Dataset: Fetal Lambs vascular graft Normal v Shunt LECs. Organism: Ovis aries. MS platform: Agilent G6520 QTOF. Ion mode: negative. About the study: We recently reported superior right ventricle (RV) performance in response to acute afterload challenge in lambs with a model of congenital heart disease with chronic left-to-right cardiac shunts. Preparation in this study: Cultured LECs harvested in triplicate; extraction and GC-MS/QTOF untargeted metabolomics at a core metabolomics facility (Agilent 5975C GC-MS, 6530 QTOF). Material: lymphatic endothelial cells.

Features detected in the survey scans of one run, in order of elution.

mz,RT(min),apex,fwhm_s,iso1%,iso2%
534.813,11.32,8.8e2,13,-,-
402.879,11.34,2.2e3,64,-,-
410.829,11.36,1.5e3,14,-,-
718.759,11.36,1.3e3,59,-,-
352.941,11.37,1.7e3,29,-,-
134.981,11.37,1.1e3,7,-,-
402.790,11.37,9.3e2,16,-,-
328.893,11.37,9.3e2,12,-,-
414.813,11.37,9.0e2,15,-,-
286.970,11.39,2.4e3,22,-,-
392.891,11.39,1.5e3,8,-,-
396.850,11.39,1.0e3,9,-,-
930.686,11.41,2.1e3,56,-,-
376.908,11.41,1.6e3,42,-,-
324.915,11.42,2.1e3,21,-,-
165.039,11.42,1.8e3,14,-,-
300.958,11.42,1.8e3,6,-,-
484.866,11.42,1.1e3,21,-,-
99.006,11.42,1.0e3,67,-,-
446.903,11.42,8.9e2,17,-,-
367.878,11.44,1.7e3,9,-,-
202.989,11.44,1.1e3,17,-,-
534.810,11.44,1.0e3,9,-,-
368.887,11.46,1.2e3,24,-,-
400.790,11.47,1.3e3,11,-,-
189.943,11.47,1.1e3,10,-,-
252.906,11.47,1.1e3,22,-,-
444.895,11.47,1.0e3,25,-,-
398.813,11.47,9.9e2,15,-,-
540.820,11.49,1.8e3,57,-,-
378.918,11.49,1.8e3,50,-,-
396.966,11.49,1.2e3,9,-,-
222.929,11.49,1.1e3,40,-,-
258.980,11.49,1.1e3,13,-,-
482.870,11.49,1.0e3,26,-,-
141.121,11.49,8.9e2,11,-,-
258.940,11.51,1.7e3,45,-,-
354.958,11.51,1.6e3,19,-,-
262.930,11.51,1.5e3,14,-,-
340.947,11.51,1.3e3,17,-,-
138.018,11.51,1.1e3,7,-,-
134.981,11.51,1.1e3,9,-,-
134.978,11.52,1.2e3,18,-,-
330.992,11.52,1.2e3,16,-,-
322.886,11.52,9.7e2,45,-,-
512.837,11.54,1.1e3,25,-,-
402.790,11.54,1.0e3,14,-,-
182.859,11.54,8.8e2,83,-,-
456.835,11.56,1.8e3,76,-,-
408.835,11.56,1.0e3,19,-,-
396.847,11.56,1.0e3,7,-,-
244.909,11.57,9.4e2,10,-,-
333.881,11.57,8.8e2,10,-,-
254.898,11.59,1.3e3,6,-,-
766.010,11.59,9.9e2,37,-,-
178.865,11.59,9.5e2,35,-,-
350.868,11.61,1.6e3,75,-,-
164.979,11.62,1.7e3,15,-,-
384.897,11.62,1.6e3,15,-,-
562.801,11.62,1.4e3,28,-,-
807.991,11.64,1.2e3,199,-,-
246.899,11.64,1.2e3,48,-,-
295.906,11.64,1.1e3,25,-,-
367.881,11.66,1.8e3,59,-,-
318.923,11.66,1.5e3,6,-,-
179.009,11.66,1.5e3,9,-,-
412.828,11.66,1.1e3,12,-,-
338.938,11.67,1.0e3,5,-,-
398.816,11.67,9.1e2,7,-,-
490.859,11.69,1.0e3,36,-,-
286.973,11.71,1.4e3,7,-,-
396.839,11.71,1.1e3,67,-,-
546.824,11.72,2.1e3,73,-,-
392.859,11.72,1.5e3,31,-,-
212.953,11.74,1.1e3,9,-,-
328.888,11.74,9.4e2,29,-,-
268.924,11.74,8.7e2,53,-,-
295.909,11.76,9.5e2,17,-,-
969.010,11.77,1.1e3,26,-,-
352.861,11.79,1.6e3,61,-,-
134.981,11.79,1.4e3,8,-,-
394.847,11.79,1.3e3,85,-,-
318.920,11.81,1.3e3,41,-,-
416.894,11.82,1.3e3,8,-,-
178.865,11.82,9.1e2,69,-,-
249.976,11.84,8.7e2,60,-,-
254.900,11.86,1.4e3,25,-,-
246.899,11.86,1.2e3,7,-,-
222.926,11.86,9.7e2,8,-,-
194.936,11.86,9.5e2,6,-,-
181.005,11.87,2.3e3,23,-,-
189.062,11.87,9.9e2,100,-,-
310.877,11.89,1.5e3,32,-,-
412.825,11.89,1.1e3,12,-,-
189.944,11.89,1.1e3,82,-,-
212.953,11.91,1.2e3,35,-,-
179.009,11.92,1.5e3,22,-,-
362.889,11.92,1.2e3,14,-,-
190.952,11.94,2.3e3,19,-,-
223.045,11.94,1.7e3,9,-,-
202.986,11.96,1.3e3,11,-,-
218.948,11.97,1.0e3,7,-,-
398.803,11.99,1.2e3,8,-,-
246.901,12.01,1.0e3,39,-,-
252.906,12.02,1.1e3,16,-,-
295.907,12.02,1.0e3,30,-,-
244.906,12.02,9.8e2,83,-,-
416.860,12.04,9.5e2,5,-,-
969.003,12.11,1.0e3,54,-,-
121.029,12.11,1.0e3,51,-,-
181.002,12.12,1.9e3,8,-,-
546.825,12.17,1.1e3,17,-,-
318.918,12.22,9.4e2,20,-,-
410.824,12.24,1.3e3,38,-,-
384.893,12.24,1.2e3,26,-,-
350.866,12.24,1.2e3,51,-,-
82.975,12.26,9.4e2,61,-,-
204.913,12.27,1.8e3,110,-,-
156.954,12.27,1.5e3,55,-,-
134.978,12.27,1.4e3,38,-,-
194.937,12.27,1.3e3,49,-,-
98.952,12.29,1.8e3,120,-,-
416.855,12.31,1.2e3,13,-,-
416.848,12.32,1.1e3,12,-,-
766.011,12.32,1.0e3,54,-,-
235.182,12.32,9.1e2,10,-,-
398.813,12.34,1.1e3,24,-,-
443.220,12.34,8.7e2,12,-,-
310.930,12.36,9.5e2,31,-,-
227.201,12.37,1.1e3,30,-,-
1040.031,12.37,1.0e3,9,-,-
243.968,12.37,9.4e2,7,-,-
115.075,12.39,9.0e2,40,-,-
164.983,12.41,1.5e3,54,-,-
263.032,12.41,1.2e3,7,-,-
190.951,12.41,1.1e3,16,-,-
204.968,12.42,1.7e3,27,-,-
410.828,12.42,1.3e3,57,-,-
262.932,12.49,1.0e3,40,-,-
254.902,12.51,1.2e3,9,-,-
412.821,12.57,1.2e3,40,-,-
484.860,12.57,9.5e2,80,-,-
284.267,12.61,9.8e2,155,-,-
246.978,12.62,1.1e3,16,-,-
135.970,12.62,1.0e3,68,-,-
162.969,12.64,1.9e3,40,-,-
171.137,12.64,1.6e3,24,-,-
254.900,12.66,1.4e3,172,-,-
400.793,12.66,1.2e3,26,-,-
416.848,12.66,8.8e2,5,-,-
310.878,12.67,1.4e3,58,-,-
180.993,12.69,1.1e3,6,-,-
263.036,12.71,1.6e3,25,-,-
134.979,12.71,1.5e3,31,-,-
706.994,12.72,1.6e3,106,-,-
180.861,12.74,1.2e3,93,-,-
247.060,12.74,8.8e2,9,-,-
408.836,12.76,1.0e3,25,-,-
424.839,12.76,9.5e2,15,-,-
433.296,12.76,9.4e2,14,-,-
199.170,12.77,1.2e3,68,-,-
256.909,12.77,9.0e2,13,-,-
181.003,12.82,1.2e3,10,-,-
254.902,12.89,1.2e3,12,-,-
194.937,12.91,1.2e3,19,-,-
807.994,12.92,9.4e2,13,-,-
233.044,12.94,1.4e3,117,-,-
398.808,12.94,1.1e3,11,-,-
232.924,12.97,1.0e3,29,-,-
400.791,12.97,8.8e2,11,-,-
115.075,13.01,1.1e3,18,-,-
263.033,13.02,1.8e3,17,-,-
232.927,13.09,1.0e3,11,-,-
881.024,13.12,1.5e3,318,-,-
179.010,13.14,1.8e3,58,-,-
394.841,13.19,9.0e2,10,-,-
408.838,13.19,8.8e2,16,-,-
233.045,13.21,1.3e3,17,-,-
176.990,13.22,1.8e3,8,-,-
171.138,13.24,1.8e3,49,-,-
424.840,13.24,1.1e3,87,-,-
172.830,13.24,9.1e2,185,-,-
780.028,13.27,1.1e3,230,-,-
199.171,13.27,1.0e3,21,-,-
396.835,13.27,9.8e2,39,-,-
263.034,13.29,1.5e3,11,-,-
410.834,13.29,9.9e2,9,-,-
136.936,13.31,1.2e3,43,-,-
232.922,13.31,1.1e3,5,-,-
807.989,13.34,1.3e3,168,-,-
146.046,13.36,1.4e3,14,-,-
134.980,13.37,1.1e3,14,-,-
265.149,13.37,9.8e2,17,-,-
199.168,13.37,8.8e2,16,-,-
412.818,13.37,8.7e2,7,-,-
232.927,13.39,1.2e3,7,-,-
173.958,13.39,8.8e2,16,-,-
176.045,13.41,1.4e3,29,-,-
807.994,13.42,1.0e3,23,-,-
750.028,13.44,1.8e3,9,50,-
424.835,13.44,9.1e2,6,-,-
256.240,13.46,1.0e3,9,-,-
410.840,13.47,1.2e3,6,-,-
854.550,13.49,1.7e3,14,26,-
908.057,13.49,1.3e3,19,-,-
766.022,13.49,8.8e2,36,-,-
708.070,13.51,1.1e3,18,-,-
729.050,13.51,1.0e3,13,-,-
1147.059,13.52,1.9e3,18,41,21
955.619,13.52,1.4e3,13,-,-
585.021,13.52,1.3e3,20,-,-
965.604,13.52,1.1e3,13,-,-
448.002,13.54,1.8e3,19,-,-
686.086,13.54,1.7e3,21,-,-
158.922,13.54,1.2e3,19,-,-
541.261,13.56,1.6e3,15,-,-
346.055,13.56,1.4e3,14,-,-
412.822,13.56,1.0e3,14,-,-
905.082,13.57,1.7e3,13,72,-
546.063,13.57,1.6e3,10,-,-
601.076,13.57,1.3e3,9,40,-
855.053,13.57,9.2e2,15,-,-
543.057,13.59,2.1e3,16,-,-
178.977,13.59,2.1e3,30,-,-
546.059,13.59,1.9e3,17,-,-
328.044,13.61,1.4e3,14,-,-
541.327,13.61,1.1e3,5,-,-
996.143,13.61,1.1e3,11,72,40
211.000,13.62,1.3e3,12,-,-
644.040,13.64,1.0e3,19,55,-
199.170,13.66,9.2e2,13,-,-
180.861,13.66,9.2e2,63,-,-
722.041,13.67,1.6e3,19,37,-
199.166,13.67,8.9e2,13,-,-
265.146,13.69,9.2e2,24,-,-
956.975,13.71,1.3e3,98,-,-
729.045,13.71,9.1e2,16,-,-
116.963,13.74,1.4e3,14,-,-
414.812,13.74,9.0e2,8,-,-
410.834,13.76,1.0e3,24,-,-
204.914,13.79,1.1e3,9,-,-
204.911,13.82,1.2e3,22,-,-
997.012,13.82,8.8e2,123,-,-
194.936,13.82,8.7e2,12,-,-
138.942,13.84,1.1e3,14,-,-
252.903,13.86,1.2e3,22,-,-
294.901,13.86,9.2e2,31,-,-
233.046,13.87,1.2e3,26,-,-
176.994,13.89,1.0e3,17,-,-
228.933,13.96,1.0e3,38,-,-
176.043,13.97,1.4e3,11,-,-
236.005,13.97,9.9e2,20,-,-
410.831,13.97,9.3e2,10,-,-
138.940,14.01,1.3e3,35,-,-
170.833,14.02,1.2e3,20,-,-
412.823,14.04,9.2e2,14,-,-
265.149,14.04,9.0e2,8,-,-
408.846,14.06,1.0e3,49,-,-
227.200,14.07,1.0e3,16,-,-
707.004,14.09,1.5e3,11,-,-
176.990,14.09,8.9e2,9,-,-
252.900,14.14,1.0e3,6,-,-
284.268,14.17,1.0e3,44,-,-
420.845,14.19,9.9e2,14,-,-
233.048,14.19,9.2e2,11,-,-
204.912,14.21,1.2e3,60,-,-
396.217,14.21,9.3e2,41,-,-
422.845,14.24,1.1e3,21,-,-
168.836,14.24,9.6e2,17,-,-
176.047,14.26,1.1e3,6,-,-
227.202,14.26,1.0e3,37,-,-
194.989,14.27,9.7e2,13,-,-
434.865,14.27,9.0e2,84,-,-
233.044,14.27,9.0e2,6,-,-
156.948,14.27,9.0e2,10,-,-
410.839,14.29,1.0e3,37,-,-
176.988,14.29,9.9e2,6,-,-
978.976,14.29,9.3e2,159,-,-
280.236,14.29,9.0e2,126,-,-
138.869,14.34,1.0e3,108,-,-
176.045,14.39,1.6e3,58,-,-
325.185,14.39,1.1e3,47,-,-
1031.016,14.47,9.0e2,143,-,-
422.839,14.54,1.1e3,19,-,-
414.816,14.56,9.6e2,72,-,-
233.047,14.57,8.8e2,18,-,-
265.146,14.69,1.2e3,20,-,-
199.170,14.71,1.1e3,65,-,-
262.930,14.71,9.0e2,69,-,-
138.940,14.72,1.2e3,48,-,-
252.902,14.72,1.1e3,40,-,-
227.203,14.72,1.0e3,22,-,-
179.012,14.77,2.2e3,59,-,-
178.977,14.77,1.6e3,61,-,-
256.235,14.77,1.3e3,54,-,-
174.961,14.77,1.0e3,19,-,-
414.810,14.77,9.7e2,13,-,-
433.294,14.84,1.9e3,127,-,-
282.253,14.84,1.1e3,7,-,-
311.167,14.84,9.3e2,25,-,-
780.025,14.87,1.3e3,83,-,-
165.014,14.87,9.1e2,6,-,-
227.201,14.91,1.1e3,88,-,-
235.180,14.91,8.9e2,122,-,-
156.947,14.92,1.0e3,38,-,-
176.992,14.92,1.0e3,14,-,-
174.957,14.94,1.1e3,16,-,-
178.976,14.97,1.2e3,9,-,-
178.864,14.99,9.8e2,46,-,-
780.030,15.01,1.2e3,9,-,-
263.037,15.02,2.2e3,8,-,-
254.899,15.09,1.4e3,52,-,-
265.147,15.09,1.3e3,55,-,-
194.909,15.11,2.0e3,5,-,-
173.957,15.11,1.4e3,58,-,-
192.883,15.11,8.7e2,16,-,-
252.904,15.12,1.2e3,33,-,-
138.942,15.12,9.2e2,17,-,-
155.947,15.16,1.2e3,58,-,-
284.266,15.16,9.3e2,71,-,-
396.218,15.16,9.0e2,33,-,-
172.830,15.17,1.1e3,135,-,-
196.885,15.17,9.2e2,8,-,-
306.075,15.19,1.8e3,18,-,-
256.895,15.21,1.2e3,10,-,-
156.949,15.21,1.1e3,22,-,-
178.976,15.22,1.2e3,10,-,-
199.169,15.24,1.1e3,76,-,-
414.809,15.25,8.9e2,7,-,-
422.846,15.30,1.1e3,39,-,-
436.860,15.32,9.5e2,73,-,-
420.850,15.34,9.1e2,24,-,-
410.844,15.35,1.1e3,19,-,-
256.898,15.37,1.3e3,151,-,-
424.838,15.37,1.1e3,82,-,-
691.977,15.39,9.5e2,13,-,-
173.958,15.40,1.4e3,28,-,-
309.099,15.40,1.3e3,18,-,-
179.011,15.44,2.4e3,48,-,-
272.880,15.44,1.1e3,14,-,-
780.026,15.45,1.3e3,79,-,-
282.249,15.47,1.2e3,21,-,-
233.043,15.47,9.8e2,21,-,-
300.990,15.49,9.4e2,78,-,-
254.902,15.50,1.3e3,14,-,-
292.893,15.54,1.5e3,12,-,-
272.885,15.54,1.0e3,5,-,-
310.900,15.54,9.7e2,35,-,-
115.076,15.57,9.6e2,43,-,-
292.890,15.59,1.8e3,54,-,-
399.100,15.59,1.3e3,10,-,-
272.881,15.62,1.4e3,9,-,-
325.176,15.62,1.3e3,20,30,-
233.046,15.62,1.2e3,15,-,-
173.954,15.64,1.2e3,9,-,-
201.112,15.67,9.5e2,17,-,-
143.107,15.69,1.8e3,222,-,-
116.961,15.69,1.6e3,39,-,-
205.034,15.70,1.6e3,8,-,-
194.985,15.70,1.0e3,6,-,-
408.855,15.70,9.4e2,9,-,-
130.991,15.70,9.0e2,14,-,-
111.008,15.72,2.0e3,8,-,-
258.917,15.72,1.3e3,63,-,-
177.039,15.74,1.5e3,12,-,-
173.079,15.74,1.2e3,10,-,-
223.028,15.77,8.9e2,15,-,-
196.876,15.80,9.2e2,15,-,-
257.028,15.87,1.7e3,12,-,-
99.009,15.87,1.6e3,13,-,-
572.078,15.90,2.0e3,16,-,-
295.009,15.90,1.1e3,12,-,-
807.983,15.90,1.1e3,9,-,-
332.981,15.92,1.1e3,9,-,-
424.841,15.94,9.0e2,12,-,-
176.982,15.95,1.7e3,16,-,-
192.880,15.95,1.1e3,29,-,-
236.000,15.95,1.1e3,17,-,-
72.994,15.95,1.1e3,15,-,-
159.012,15.97,2.3e3,14,-,-
396.217,15.97,9.0e2,64,-,-
174.970,15.99,1.5e3,10,-,-
235.997,15.99,1.3e3,8,-,-
170.832,15.99,1.2e3,101,-,-
134.875,15.99,1.1e3,55,-,-
424.835,15.99,9.2e2,10,-,-
159.009,16.00,2.2e3,13,-,-
138.870,16.00,9.6e2,15,-,-
325.191,16.00,9.4e2,11,-,-
284.267,16.00,8.9e2,27,-,-
201.025,16.02,1.5e3,61,-,-
718.122,16.02,1.1e3,9,-,-
794.065,16.02,9.5e2,7,-,-
585.072,16.04,2.1e3,11,-,-
267.034,16.04,2.0e3,25,-,-
348.027,16.04,2.0e3,6,-,-
369.020,16.04,1.7e3,4,-,-
254.899,16.04,1.1e3,8,-,-
680.106,16.04,1.1e3,12,38,-
194.990,16.04,1.1e3,15,-,-
